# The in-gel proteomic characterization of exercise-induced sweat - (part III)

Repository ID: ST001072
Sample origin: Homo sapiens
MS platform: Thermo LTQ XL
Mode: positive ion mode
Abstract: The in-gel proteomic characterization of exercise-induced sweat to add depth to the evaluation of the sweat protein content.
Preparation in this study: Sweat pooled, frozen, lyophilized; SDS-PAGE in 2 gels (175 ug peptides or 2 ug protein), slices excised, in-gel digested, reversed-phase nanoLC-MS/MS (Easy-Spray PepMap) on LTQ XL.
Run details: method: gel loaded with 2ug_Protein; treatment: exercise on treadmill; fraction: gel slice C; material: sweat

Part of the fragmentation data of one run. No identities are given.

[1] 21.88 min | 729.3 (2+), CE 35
249.2 9
277.1 3
321.2 15
451.2 6
521.3 9
582.4 9
583.1 4
591.4 100
636.4 9
647.9 4
710.7 6
711.7 13
719.5 3
764.4 6
805.3 4
878.5 28
989.5 4
1007.6 28
1061.6 4
1102.4 4
1119.4 3
1120.4 5
1137.6 8
1164.6 3
1181.6 58

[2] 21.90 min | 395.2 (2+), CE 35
185.1 16
213.0 18
386.2 46
387.0 3
577.4 100
578.3 3
676.5 4

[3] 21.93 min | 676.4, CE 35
230.1 8
248.2 20
298.1 8
312.1 6
316.2 18
330.2 14
343.1 6
361.3 28
399.0 14
401.3 15
411.3 5
413.2 16
417.2 6
429.1 14
431.2 6
467.3 6
476.3 28
484.2 7
485.3 6
494.3 12
502.4 6
512.2 30
530.3 24
577.3 8
632.4 14
640.4 17
657.6 15
658.5 100

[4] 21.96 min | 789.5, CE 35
330.1 18
361.3 39
411.3 12
413.1 18
425.2 13
429.2 30
431.2 13
443.2 25
476.4 26
494.2 18
497.3 10
508.1 11
512.2 22
514.3 24
524.4 23
526.3 22
542.3 34
544.2 12
559.3 11
577.4 80
598.3 10
607.3 20
625.3 49
643.3 35
745.5 13
753.5 17
770.8 12
771.5 100

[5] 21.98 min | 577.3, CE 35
215.1 6
230.2 13
248.1 33
262.2 5
312.1 6
318.2 5
330.1 10
343.2 14
361.2 100
385.2 8
386.2 4
387.2 4
388.3 4
395.3 8
403.2 4
413.2 31
431.2 39
475.8 4
480.3 4
484.5 5
515.4 7
533.3 23
541.3 14
558.7 12
559.4 58
560.2 6
567.7 25
568.5 12

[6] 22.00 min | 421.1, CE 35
210.1 100
403.2 15
404.0 32

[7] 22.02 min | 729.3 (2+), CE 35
249.2 6
277.1 4
321.3 11
451.2 5
521.3 8
582.2 7
582.9 7
591.4 100
636.4 10
661.3 4
684.5 3
698.3 7
710.4 8
711.5 13
719.7 8
720.5 3
764.4 4
878.5 19
937.3 6
1007.5 25
1061.5 3
1102.4 3
1119.4 4
1120.4 5
1137.6 6
1181.5 51

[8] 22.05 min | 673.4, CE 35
212.2 12
229.0 11
230.2 8
258.1 47
284.0 5
300.1 10
312.2 5
313.2 5
328.4 31
329.2 61
357.3 6
383.1 9
399.2 29
400.2 48
416.2 11
428.2 27
454.3 12
471.2 9
499.4 20
585.4 4
602.3 5
627.4 4
638.4 38
639.4 7
654.4 10
655.4 47
656.4 100
663.6 6

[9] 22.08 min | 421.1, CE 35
210.0 100
403.0 12
404.1 34

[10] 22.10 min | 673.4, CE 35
212.1 12
213.2 6
229.1 17
230.2 8
246.1 5
258.0 54
284.1 7
300.3 9
328.3 36
329.2 88
355.1 6
382.3 7
383.2 10
399.4 38
400.2 47
416.4 12
428.3 27
454.2 19
471.4 12
499.2 27
585.5 6
631.5 6
638.4 44
639.6 10
654.5 18
655.5 66
656.4 100
664.0 6

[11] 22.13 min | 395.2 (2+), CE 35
185.1 15
213.0 19
376.3 3
377.2 4
386.3 52
577.4 100
578.3 6
676.5 4

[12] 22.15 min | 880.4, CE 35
300.2 10
333.2 25
348.2 27
419.1 16
447.2 13
459.1 17
462.3 14
473.2 13
488.3 12
503.2 10
512.2 11
530.2 23
533.4 17
548.4 39
558.1 24
602.2 39
617.1 18
619.4 18
629.4 19
635.3 10
647.2 44
680.4 100
716.3 14
734.4 16
844.5 13
861.5 25
862.5 92
863.5 16

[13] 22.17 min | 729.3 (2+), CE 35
249.2 7
321.2 15
451.3 6
521.4 8
582.3 8
583.1 6
591.3 100
636.4 11
647.9 4
696.3 9
697.1 9
698.1 9
707.2 7
710.6 13
711.4 12
712.1 9
719.7 7
720.6 5
764.3 4
878.5 25
937.4 4
989.6 4
1007.5 26
1061.5 4
1102.6 4
1120.4 5
1137.6 8
1181.5 53

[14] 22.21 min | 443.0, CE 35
156.0 6
178.1 3
200.0 37
232.0 9
234.0 5
265.1 42
266.1 100
323.0 17
336.2 14
424.4 4
425.4 17
426.1 45
433.3 4

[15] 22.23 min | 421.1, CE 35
210.0 100
403.2 12
404.0 29

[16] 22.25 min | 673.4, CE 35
212.2 11
229.1 13
230.2 7
258.1 44
284.1 5
300.2 7
328.4 36
329.2 69
345.4 6
355.2 5
357.2 6
382.7 6
383.3 8
399.4 30
400.2 43
416.3 11
428.3 26
454.2 15
471.3 11
499.5 18
585.3 6
602.3 6
631.4 4
638.4 48
639.3 6
654.5 12
655.5 41
656.4 100

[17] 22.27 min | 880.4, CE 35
300.1 12
333.1 26
348.2 32
401.2 11
402.2 12
419.2 14
447.3 16
459.1 18
462.3 17
473.3 12
530.2 26
533.4 20
548.2 58
557.9 13
602.4 33
617.2 18
619.4 18
629.3 20
647.4 45
680.4 100
689.3 12
716.4 21
734.6 16
844.6 12
845.5 11
861.8 48
862.5 72
863.5 15

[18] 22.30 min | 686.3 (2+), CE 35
262.2 11
333.1 12
391.4 5
404.3 15
502.3 15
520.4 8
532.3 9
541.8 11
606.3 37
615.3 100
650.7 9
655.8 6
662.1 10
667.7 23
668.5 44
676.6 13
677.4 53
851.8 7
852.4 58
950.4 7
968.2 16
981.5 39
1021.4 6
1039.5 17
1082.5 43
1092.5 13
1110.4 26
1225.5 14

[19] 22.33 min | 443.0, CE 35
155.9 7
178.1 3
200.0 39
232.0 9
234.0 3
265.0 29
266.0 100
323.1 16
336.1 12
425.1 9
426.1 47

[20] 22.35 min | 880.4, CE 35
300.2 10
333.3 20
348.2 34
402.1 12
419.3 20
447.4 10
459.2 15
462.3 14
488.1 13
503.2 9
512.2 9
530.1 24
533.4 18
548.2 42
558.1 23
602.4 28
617.1 17
619.4 15
629.2 17
635.2 9
647.3 42
680.4 100
716.5 11
734.4 21
844.5 17
861.6 29
862.5 80
863.6 9

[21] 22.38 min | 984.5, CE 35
376.2 17
389.2 17
445.1 10
490.4 18
542.2 19
560.2 30
572.2 11
578.2 15
591.4 54
655.4 32
671.2 9
672.6 12
673.3 56
689.2 9
691.4 40
702.4 14
709.3 11
720.5 40
758.4 9
784.5 9
802.4 54
820.3 44
838.5 12
922.5 23
940.6 54
948.6 16
965.5 20
966.5 100

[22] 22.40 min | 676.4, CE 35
230.2 8
248.1 14
298.0 8
316.2 16
329.4 6
330.2 10
361.3 22
395.3 6
399.0 11
401.2 15
413.2 12
429.2 9
467.2 7
476.3 21
484.1 6
494.4 8
502.4 9
512.3 24
530.2 24
577.3 7
632.4 11
640.3 15
641.4 6
654.5 6
657.5 15
658.4 100
659.4 7
666.9 7

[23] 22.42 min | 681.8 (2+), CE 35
219.2 8
333.2 8
348.2 15
349.2 13
404.1 8
404.8 10
420.4 8
490.4 7
560.5 15
591.4 11
617.6 10
628.5 7
635.1 7
636.4 9
645.3 10
646.4 8
650.6 6
651.5 10
655.0 7
661.0 7
663.2 74
664.1 50
665.1 8
672.6 100
754.3 8
869.5 13
982.7 7
1101.4 11

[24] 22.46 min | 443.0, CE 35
156.0 6
200.0 38
232.1 10
234.1 4
265.1 36
266.1 100
323.0 16
336.1 12
425.3 12
426.1 47

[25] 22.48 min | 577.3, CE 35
215.2 6
230.1 15
248.3 36
262.2 6
312.3 6
318.2 5
330.1 10
343.3 15
361.2 100
385.3 8
388.3 7
395.3 7
403.2 6
413.2 37
431.3 37
453.0 11
463.2 8
476.3 9
515.3 10
522.5 5
533.4 22
541.3 15
558.8 26
559.5 56
560.3 9
567.3 9
568.1 52
569.0 7

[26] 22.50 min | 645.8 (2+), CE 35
210.0 8
272.2 7
289.2 30
388.3 51
473.1 15
478.9 9
501.5 19
515.3 16
531.3 12
540.3 13
574.2 16
588.4 58
627.2 18
628.2 56
629.0 11
637.0 100
685.2 10
703.2 10
717.5 38
800.5 15
818.6 93
868.2 7
885.2 8
966.9 8
984.3 9
1002.3 7
1064.4 9
1081.7 21

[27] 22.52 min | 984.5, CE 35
389.2 3
490.4 4
538.3 11
542.2 4
560.2 5
578.2 4
591.5 9
655.3 5
673.2 13
691.3 10
720.4 5
802.4 12
820.3 11
838.5 3
855.3 4
922.5 4
940.5 9
948.5 6
966.4 100

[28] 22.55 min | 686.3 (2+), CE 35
262.2 14
333.2 24
391.3 11
404.2 26
502.2 25
520.0 11
541.8 20
606.4 49
615.4 100
621.3 13
650.9 27
662.4 13
667.7 37
668.7 70
669.6 11
676.6 22
677.4 70
762.5 12
852.4 85
968.4 26
981.5 51
1021.1 13
1039.4 31
1082.5 62
1092.5 18
1098.4 22
1110.5 31
1225.5 27

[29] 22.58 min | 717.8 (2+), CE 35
318.1 5
350.3 11
376.0 5
378.3 9
433.3 7
481.2 5
521.3 5
538.2 32
544.2 5
562.2 31
580.2 6
602.9 49
653.3 72
675.3 6
693.1 34
699.7 26
700.6 4
724.3 5
764.3 23
782.3 7
855.4 100
879.2 4
897.4 6
984.4 14
1041.4 34
1204.4 10
1270.3 6
1288.5 7

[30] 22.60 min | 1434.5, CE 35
538.3 12
653.3 4
724.3 3
855.4 7
1041.5 7
1204.4 5
1305.6 5
1398.5 8
1416.6 100

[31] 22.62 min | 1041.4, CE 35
378.2 14
392.2 13
486.3 5
507.1 6
520.4 6
521.3 11
537.6 6
538.3 81
578.2 5
638.3 6
646.3 6
653.3 27
664.3 8
709.3 5
724.4 23
786.3 6
806.4 7
824.3 15
855.4 100
877.3 12
895.4 22
913.5 6
950.5 37
1005.7 9
1006.5 10
1022.6 13
1023.4 31
1024.5 15

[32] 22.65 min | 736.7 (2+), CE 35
538.2 6
654.8 5
663.8 27
672.6 12
673.4 7
682.3 15
691.4 5
696.8 3
705.9 26
709.9 8
714.7 9
718.8 100
727.7 32
917.3 4

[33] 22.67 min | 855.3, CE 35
321.1 9
361.2 5
363.3 7
378.4 11
392.2 22
447.2 8
478.3 7
495.1 8
520.2 8
521.2 13
523.2 5
538.3 100
545.1 5
578.2 6
618.2 6
633.3 6
636.3 6
638.2 16
653.3 29
691.1 8
709.1 22
727.4 6
764.3 31
810.2 5
820.4 12
836.6 26
837.5 34
838.4 6

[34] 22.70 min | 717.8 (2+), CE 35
350.1 14
376.1 4
378.3 8
433.3 6
481.3 5
521.3 6
538.2 34
562.2 33
580.4 6
602.7 51
653.3 77
675.3 6
693.2 33
699.1 5
699.8 26
700.5 7
724.3 6
746.2 5
764.3 28
782.2 8
855.4 100
897.3 7
984.4 13
1041.4 35
1179.3 5
1204.5 11
1270.3 6
1288.4 8

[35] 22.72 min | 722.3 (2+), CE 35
249.2 12
277.1 5
321.1 18
434.2 4
437.2 8
521.3 10
566.2 6
575.5 21
584.3 100
636.4 9
640.9 4
680.4 4
703.5 10
704.7 11
764.5 9
791.2 4
878.5 30
923.3 7
989.6 4
1007.5 28
1088.5 3
1105.4 6
1106.4 5
1123.4 11
1150.6 8
1165.6 9
1167.5 68
1210.5 4

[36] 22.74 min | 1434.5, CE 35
538.2 11
653.4 3
855.3 7
1041.4 6
1204.5 5
1305.5 5
1398.6 7
1416.5 100

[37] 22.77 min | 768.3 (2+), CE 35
284.0 5
304.0 4
374.9 23
446.1 33
453.0 13
517.1 12
541.3 6
581.4 5
670.4 6
807.4 4
866.3 4
886.4 4
904.5 100
905.6 14
995.4 5
1019.5 24
1020.5 4
1090.5 13
1389.5 4

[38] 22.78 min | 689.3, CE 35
222.1 8
239.2 18
240.2 14
242.2 12
257.2 25
258.2 48
274.1 6
275.1 40
302.1 19
329.1 7
353.3 6
369.0 36
386.4 6
387.1 27
388.3 19
396.5 9
397.1 100
415.0 85
432.1 8
475.4 23
525.2 9
653.2 15
654.4 8
670.9 43
671.5 77
672.4 70
679.2 6
679.9 14

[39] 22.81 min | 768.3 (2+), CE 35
284.0 6
303.9 4
375.0 24
446.1 31
452.8 12
517.0 12
541.3 5
581.4 4
670.3 6
749.5 4
886.5 4
904.5 100
905.5 14
995.4 5
1019.5 23
1020.6 4
1090.5 11
1389.5 4

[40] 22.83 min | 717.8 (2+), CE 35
318.1 6
350.2 12
376.1 5
378.2 7
433.2 7
521.3 7
538.3 36
562.1 29
580.2 7
588.5 6
602.8 49
653.3 69
675.4 6
693.3 29
699.1 7
699.7 31
700.5 10
724.3 6
746.2 4
764.3 23
782.3 7
855.4 100
897.4 7
984.3 13
1041.4 30
1204.4 10
1270.5 5
1288.4 8

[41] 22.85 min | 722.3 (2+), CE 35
249.1 11
277.1 7
321.2 19
434.4 4
437.3 8
521.3 9
566.2 5
575.3 14
576.0 6
584.3 100
584.9 6
636.3 11
640.9 6
703.4 13
704.5 17
764.4 7
878.4 28
923.3 6
1007.5 29
1088.5 5
1105.3 5
1106.4 5
1123.5 10
1149.9 4
1150.7 7
1165.5 7
1166.9 10
1167.6 60

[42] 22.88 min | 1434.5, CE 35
538.3 11
653.3 4
724.5 3
855.4 6
1041.5 5
1204.6 5
1305.6 4
1343.5 4
1398.6 8
1416.5 100

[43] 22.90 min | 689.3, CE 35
222.3 7
239.1 17
240.1 11
242.2 9
257.1 26
258.2 46
275.2 23
302.0 16
329.1 8
368.5 9
369.2 25
386.5 5
387.2 29
388.4 12
397.1 100
415.0 62
432.1 10
475.4 19
525.1 7
543.1 8
617.3 8
624.7 5
653.4 12
654.3 8
670.4 32
671.4 90
672.4 63
679.6 17

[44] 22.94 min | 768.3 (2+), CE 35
284.0 6
304.0 5
375.0 25
446.1 27
452.8 12
517.1 12
541.3 6
581.5 5
670.3 6
749.6 6
750.5 4
758.4 3
807.4 3
866.3 4
886.4 3
904.5 100
905.5 12
995.4 5
1019.5 24
1020.6 3
1090.5 15
1389.5 5

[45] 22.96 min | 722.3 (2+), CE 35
249.1 10
277.2 4
321.3 19
434.3 4
437.1 7
521.4 11
566.3 10
575.5 24
584.3 100
585.0 4
636.3 14
640.9 6
680.1 4
703.5 12
704.6 17
764.5 8
878.5 26
923.3 7
1007.5 29
1088.5 5
1105.4 4
1106.3 6
1123.4 11
1150.5 9
1165.6 7
1167.0 7
1167.6 66
1168.6 4

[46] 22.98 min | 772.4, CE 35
244.2 15
280.1 7
303.0 28
325.2 14
345.1 12
357.3 12
367.0 24
369.2 7
371.1 28
386.3 8
387.3 22
388.3 14
393.2 12
395.2 6
413.3 9
415.6 12
416.3 59
438.1 20
458.0 23
484.2 48
501.3 62
529.3 100
681.6 13
727.3 7
753.6 18
754.6 28
755.5 7
763.0 6

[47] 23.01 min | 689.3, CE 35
222.1 8
239.2 22
240.2 17
242.2 11
257.2 37
258.2 42
275.3 36
301.5 11
302.2 15
329.2 7
368.6 14
369.3 16
387.0 32
388.2 16
396.3 8
397.1 90
414.9 77
432.1 11
475.3 25
515.4 7
543.3 7
653.4 12
654.5 10
670.5 33
671.4 100
672.4 85
679.6 19
680.6 10

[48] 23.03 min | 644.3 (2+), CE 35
258.1 14
276.2 8
290.0 16
341.1 24
389.3 14
432.1 13
452.4 14
470.0 9
508.8 20
514.4 7
561.1 8
580.4 6
581.4 12
589.8 9
599.4 100
600.5 8
625.5 20
626.5 22
635.2 14
709.5 6
727.5 29
741.4 7
856.7 9
899.5 16
984.5 6
1012.5 19
1013.5 6
1141.5 19

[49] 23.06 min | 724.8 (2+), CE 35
350.1 11
392.3 10
433.2 7
538.3 23
552.3 36
562.1 33
585.3 6
585.9 11
609.8 52
667.3 78
675.1 7
692.6 6
693.3 28
706.2 7
707.0 27
711.3 9
738.4 45
764.3 22
782.4 8
869.4 100
879.2 8
897.5 7
998.5 14
1055.6 29
1170.6 7
1179.3 7
1218.6 10
1302.4 10

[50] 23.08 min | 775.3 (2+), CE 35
284.0 10
304.0 4
375.0 22
389.1 7
417.6 4
446.1 31
459.9 30
517.1 13
530.6 4
531.3 7
555.3 8
588.3 4
632.2 4
684.4 5
756.5 5
757.5 4
900.5 4
904.5 46
905.6 5
918.5 100
919.5 13
995.4 6
1019.5 13
1033.5 24
1090.5 5
1104.5 12
1332.5 4
1403.5 8

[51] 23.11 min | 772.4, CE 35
244.3 15
280.2 8
296.0 7
303.1 27
324.4 7
325.2 16
345.1 13
357.2 11
367.1 24
371.3 21
386.3 7
387.3 19
388.1 12
393.3 13
413.1 9
416.0 63
438.3 15
458.2 21
484.1 46
501.2 59
529.2 100
626.4 7
630.3 8
681.5 15
727.4 7
753.7 28
754.6 22
762.6 8
